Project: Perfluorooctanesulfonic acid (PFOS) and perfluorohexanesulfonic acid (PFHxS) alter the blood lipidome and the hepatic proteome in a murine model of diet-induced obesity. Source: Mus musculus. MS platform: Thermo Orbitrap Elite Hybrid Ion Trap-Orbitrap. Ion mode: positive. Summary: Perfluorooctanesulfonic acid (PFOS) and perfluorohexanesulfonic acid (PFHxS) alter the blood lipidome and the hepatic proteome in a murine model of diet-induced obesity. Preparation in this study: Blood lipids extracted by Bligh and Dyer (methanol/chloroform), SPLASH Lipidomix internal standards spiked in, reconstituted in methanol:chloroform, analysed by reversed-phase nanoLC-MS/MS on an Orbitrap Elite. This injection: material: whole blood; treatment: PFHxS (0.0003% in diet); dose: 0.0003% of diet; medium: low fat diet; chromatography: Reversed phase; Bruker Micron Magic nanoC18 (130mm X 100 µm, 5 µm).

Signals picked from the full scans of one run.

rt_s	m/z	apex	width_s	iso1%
9	365.106	1.7e5	18	-
9	423.220	3.1e4	27	-
14	437.236	2.2e5	18	14
14	565.283	1.2e5	22	-
14	352.267	2.3e4	18	-
18	361.267	1.5e4	18	-
18	589.341	1.0e4	18	-
27	353.157	1.6e4	26	-
27	369.188	1.3e4	17	-
27	379.173	1.1e4	22	-
27	423.199	1.0e4	22	-
27	399.199	9.7e3	22	-
31	441.210	1.0e4	13	-
31	425.215	1.0e4	17	-
40	353.070	6.1e5	12	-
44	355.070	3.6e7	25	32
44	415.037	8.2e6	25	28
44	358.066	8.4e5	25	-
44	359.063	3.0e5	25	-
44	399.057	1.6e5	15	-
44	358.992	1.3e5	14	-
47	376.259	8.0e7	21	-
47	411.094	4.9e7	40	-
47	398.241	3.5e7	21	23
47	536.165	2.7e7	17	46
47	503.107	2.2e7	44	44
47	855.205	9.9e6	21	72
47	519.138	6.3e6	22	37
47	541.120	6.2e6	19	35
47	413.073	2.4e6	22	18
47	393.286	1.6e6	36	21
47	378.266	1.5e6	17	-
47	773.492	9.7e5	21	47
47	751.511	8.5e5	10	42
47	489.070	8.2e5	22	29
47	540.158	5.0e5	17	-
47	433.082	4.5e5	33	-
47	507.100	4.5e5	29	-
47	437.235	3.2e5	29	-
47	393.209	3.1e5	33	-
47	869.221	2.8e5	32	56
47	481.262	2.7e5	33	-
47	525.288	2.6e5	48	-
47	617.118	2.2e5	59	-
47	1007.219	2.1e5	21	-
47	397.219	2.0e5	22	-
47	391.209	2.0e5	22	-
47	449.348	1.8e5	25	-
47	381.101	1.6e5	19	-
47	407.240	1.5e5	17	-
47	457.099	1.4e5	25	-
47	677.176	1.1e5	14	-
50	707.168	3.5e6	32	57
50	691.138	9.4e5	36	50
50	427.089	6.3e5	25	22
50	475.364	5.6e5	28	26
50	565.283	4.6e5	77	25
50	616.176	4.4e5	51	40
50	839.174	3.2e5	81	72
50	565.070	3.2e5	81	36
50	477.231	2.8e5	36	-
50	569.314	2.0e5	48	-
50	603.157	1.5e5	32	-
50	469.081	1.4e5	29	-
50	607.115	1.4e5	21	-
50	543.301	1.2e5	21	-
50	441.297	1.1e5	19	-
50	433.204	1.1e5	22	-
54	429.089	4.0e7	44	37
54	373.098	1.9e6	43	-
54	400.984	8.5e5	48	33
54	521.256	4.2e5	43	-
54	639.088	2.9e5	32	44
54	455.120	2.7e5	36	-
54	374.097	2.4e5	39	-
54	613.340	1.5e5	36	-
54	547.094	1.4e5	40	-
57	351.091	7.4e6	25	4
57	783.166	2.5e6	29	66
57	913.193	1.5e6	81	-
57	352.090	1.0e6	25	-
57	915.192	8.6e5	81	59
57	563.089	7.0e5	29	33
57	609.309	3.9e5	98	38
57	915.172	3.3e5	62	81
57	653.335	3.0e5	98	-
57	531.118	2.8e5	29	-
57	1061.227	2.6e5	77	-
57	1063.228	2.4e5	87	-
57	854.227	2.3e5	55	-
57	473.076	1.9e5	25	-
57	402.964	1.7e5	40	-
57	1093.276	1.4e5	33	-
57	587.327	1.3e5	25	-
57	551.019	1.2e5	48	-
57	621.113	1.2e5	25	-
57	789.104	1.1e5	21	-
61	1077.261	5.4e6	73	102
61	487.092	2.7e6	24	25
61	409.175	1.3e6	15	-
